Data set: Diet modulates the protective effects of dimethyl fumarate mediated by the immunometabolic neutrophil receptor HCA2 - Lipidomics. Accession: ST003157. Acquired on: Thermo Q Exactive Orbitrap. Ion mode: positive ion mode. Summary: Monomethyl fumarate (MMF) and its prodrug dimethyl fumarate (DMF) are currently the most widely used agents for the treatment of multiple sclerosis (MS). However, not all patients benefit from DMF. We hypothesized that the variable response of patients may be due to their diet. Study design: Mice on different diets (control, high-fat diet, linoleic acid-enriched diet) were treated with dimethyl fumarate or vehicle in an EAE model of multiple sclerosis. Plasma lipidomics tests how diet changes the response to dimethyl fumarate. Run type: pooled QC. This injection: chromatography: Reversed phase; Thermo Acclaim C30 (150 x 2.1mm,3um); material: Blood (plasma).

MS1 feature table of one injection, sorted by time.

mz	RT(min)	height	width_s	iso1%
804.650	16.03	1.5e5	17	66
833.711	16.05	4.1e5	15	58
746.606	16.05	1.9e5	21	42
630.580	16.05	1.6e5	12	45
902.702	16.05	1.5e5	20	63
745.597	16.05	1.4e5	20	-
874.670	16.05	1.2e5	29	59
1442.404	16.08	7.8e5	11	140
771.612	16.08	1.7e5	15	54
905.670	16.08	1.3e5	15	48
823.667	16.11	5.2e6	14	51
891.655	16.11	1.3e6	14	51
959.643	16.11	5.1e5	17	52
1027.630	16.11	3.7e5	15	71
517.462	16.11	3.5e5	9	39
1095.618	16.11	2.8e5	15	57
671.523	16.11	2.2e5	9	49
908.645	16.11	2.1e5	15	49
1163.606	16.11	1.6e5	15	55
881.626	16.11	1.5e5	14	49
1041.647	16.11	1.2e5	15	48
797.628	16.13	1.8e5	16	-
669.618	16.13	1.7e5	16	40
792.673	16.13	1.2e5	15	56
976.631	16.13	1.2e5	14	57
766.657	16.13	1.2e5	15	56
829.267	16.16	8.8e5	9	77
888.317	16.16	2.5e5	7	73
847.210	16.16	1.6e5	8	-
830.664	16.16	1.6e5	26	61
847.379	16.16	1.4e5	8	-
847.227	16.16	1.4e5	7	-
369.121	16.16	1.3e5	7	-
887.318	16.16	1.3e5	7	-
875.325	16.16	1.2e5	7	54
813.235	16.16	1.2e5	7	69
341.108	16.18	1.3e5	10	-
810.638	16.28	2.8e5	12	53
915.705	16.28	1.8e5	21	63
820.663	16.30	4.0e6	10	55
737.570	16.30	2.4e5	7	43
429.372	16.30	2.1e5	23	-
780.670	16.33	1.4e6	12	54
798.682	16.33	1.2e6	10	63
619.526	16.33	7.0e5	11	42
618.618	16.33	5.4e5	10	44
830.706	16.33	3.6e5	9	52
671.558	16.33	3.0e5	11	37
579.533	16.33	2.2e5	11	52
732.614	16.33	1.4e5	11	-
1258.074	16.35	8.0e5	8	83
852.686	16.35	6.9e5	12	-
1459.211	16.35	3.8e5	8	91
668.652	16.35	2.8e5	11	50
851.669	16.35	2.0e5	14	-
834.637	16.35	1.9e5	11	-
1310.103	16.35	1.8e5	8	84
1323.981	16.35	1.7e5	13	120
645.618	16.35	1.3e5	9	63
544.470	16.35	1.1e5	9	-
684.612	16.37	2.7e6	11	47
1295.130	16.37	2.6e6	7	88
1316.058	16.37	1.6e6	7	86
697.607	16.37	1.5e6	11	-
729.524	16.37	1.0e6	11	50
828.680	16.37	6.5e5	16	48
1284.090	16.37	3.7e5	7	91
746.513	16.37	3.6e5	11	53
933.487	16.37	3.6e5	11	58
876.683	16.37	3.3e5	25	69
880.675	16.37	2.3e5	13	51
758.604	16.37	2.0e5	9	-
605.549	16.37	1.7e5	9	-
947.502	16.37	1.7e5	11	-
325.017	16.37	1.5e5	7	35
1051.813	16.37	1.5e5	13	76
1028.519	16.37	1.4e5	6	-
879.515	16.37	1.4e5	9	-
325.268	16.37	1.2e5	7	-
882.489	16.37	1.2e5	8	-
461.359	16.37	1.2e5	6	-
698.602	16.40	8.5e5	11	51
645.543	16.40	4.4e5	13	53
865.499	16.40	4.3e5	9	47
797.510	16.40	3.4e5	11	53
661.461	16.40	2.9e5	9	-
719.496	16.40	2.5e5	11	45
656.508	16.40	2.4e5	7	-
1001.474	16.40	1.7e5	9	-
640.586	16.40	1.7e5	11	-
1069.460	16.40	1.3e5	9	-
712.644	16.40	1.3e5	11	49
743.539	16.40	1.2e5	9	-
855.472	16.40	1.2e5	8	-
1031.844	16.40	1.2e5	11	-
467.409	16.43	3.0e6	8	30
411.346	16.43	1.1e6	8	24
878.699	16.43	1.0e6	16	61
827.700	16.43	4.6e5	14	-
656.536	16.43	4.1e5	9	-
776.651	16.43	4.1e5	17	52
698.629	16.43	3.3e5	9	55
1216.063	16.43	2.2e5	13	74
1220.038	16.45	6.2e5	7	82
603.531	16.45	1.4e5	16	48
1243.082	16.45	1.2e5	10	-
980.278	16.49	2.2e6	8	-
981.279	16.49	2.2e6	8	92
576.535	16.49	1.2e6	10	34
1326.102	16.49	6.0e5	8	88
465.394	16.49	2.5e5	16	-
503.446	16.49	2.1e5	10	30
808.622	16.49	2.0e5	10	56
577.517	16.49	1.8e5	18	-
759.609	16.49	1.4e5	19	-
581.491	16.51	3.7e5	10	46
597.464	16.51	2.0e5	10	31
493.425	16.51	1.7e5	11	34
802.667	16.54	1.3e6	18	53
1309.161	16.54	9.6e5	8	92
630.619	16.56	3.7e6	9	49
687.554	16.56	2.9e6	15	45
648.630	16.56	1.9e6	9	48
682.598	16.56	1.9e6	16	46
612.608	16.56	4.3e5	9	44
703.528	16.56	3.0e5	15	46
824.650	16.56	1.6e5	17	75
495.441	16.59	3.8e5	11	33
1318.235	16.59	2.9e5	7	84
686.585	16.59	2.6e5	11	51
1335.177	16.59	2.4e5	9	90
619.603	16.59	1.1e5	11	54
850.673	16.62	3.5e5	11	-
760.622	16.62	3.4e5	12	47
521.457	16.62	3.0e5	9	33
749.549	16.64	9.8e5	9	52
744.594	16.64	3.8e5	9	57
727.567	16.64	3.5e5	9	61
841.718	16.64	2.9e5	18	57
803.702	16.64	2.1e5	12	51
856.677	16.66	2.9e5	19	56
852.685	16.69	9.8e5	19	54
1516.423	16.69	7.1e5	11	142
713.570	16.72	2.9e6	10	47
708.615	16.72	1.8e6	10	47
676.622	16.72	7.0e5	11	47
654.640	16.72	6.4e5	10	41
519.441	16.72	3.7e5	10	30
729.544	16.72	3.0e5	11	51
491.410	16.72	2.2e5	10	36
911.730	16.72	1.8e5	14	36
644.596	16.76	4.0e6	10	44
604.603	16.76	1.6e6	10	45
622.614	16.76	8.3e5	10	39
870.695	16.76	3.1e5	17	55
937.746	16.76	2.2e5	24	52
810.639	16.76	2.0e5	10	59
586.592	16.76	1.9e5	11	41
660.569	16.76	1.3e5	10	-
818.664	16.79	2.6e5	19	56
767.620	16.79	2.1e5	9	49
917.721	16.82	1.4e6	18	60
877.728	16.82	5.3e5	16	53
922.660	16.82	3.8e5	15	62
1177.621	16.82	3.1e5	16	64
815.621	16.82	3.0e5	16	45
815.639	16.82	2.4e5	12	-
990.648	16.82	2.1e5	15	51
987.675	16.82	2.0e5	15	54
913.771	16.82	2.0e5	18	-
1123.649	16.82	2.0e5	12	64
1031.616	16.82	1.8e5	15	51
1191.638	16.82	1.6e5	16	59
1058.634	16.82	1.6e5	15	56
1099.605	16.82	1.5e5	12	52
815.765	16.82	1.5e5	14	-
1126.621	16.82	1.2e5	12	68
905.670	16.85	2.8e6	15	51
973.658	16.85	1.1e6	15	53
1041.645	16.85	8.4e5	15	53
1109.633	16.85	5.9e5	16	61
895.641	16.85	2.8e5	15	53
919.687	16.85	2.3e5	13	45
1055.661	16.85	2.2e5	12	52
629.548	16.85	2.0e5	10	43
963.629	16.85	1.8e5	16	54
1245.607	16.87	1.8e5	16	63
912.769	16.90	2.9e5	19	-
933.694	16.92	1.3e5	19	-
794.687	16.96	2.2e6	10	58
812.699	16.96	1.9e6	9	52
632.634	16.96	1.0e6	10	44
828.684	16.96	6.6e5	21	55
844.679	16.96	5.0e5	24	55
902.664	16.96	1.7e5	9	62
786.639	16.96	1.2e5	10	58
614.623	16.99	1.5e5	9	49
865.689	16.99	1.3e5	15	56
903.286	17.02	2.3e5	8	89
962.337	17.02	1.4e5	8	91
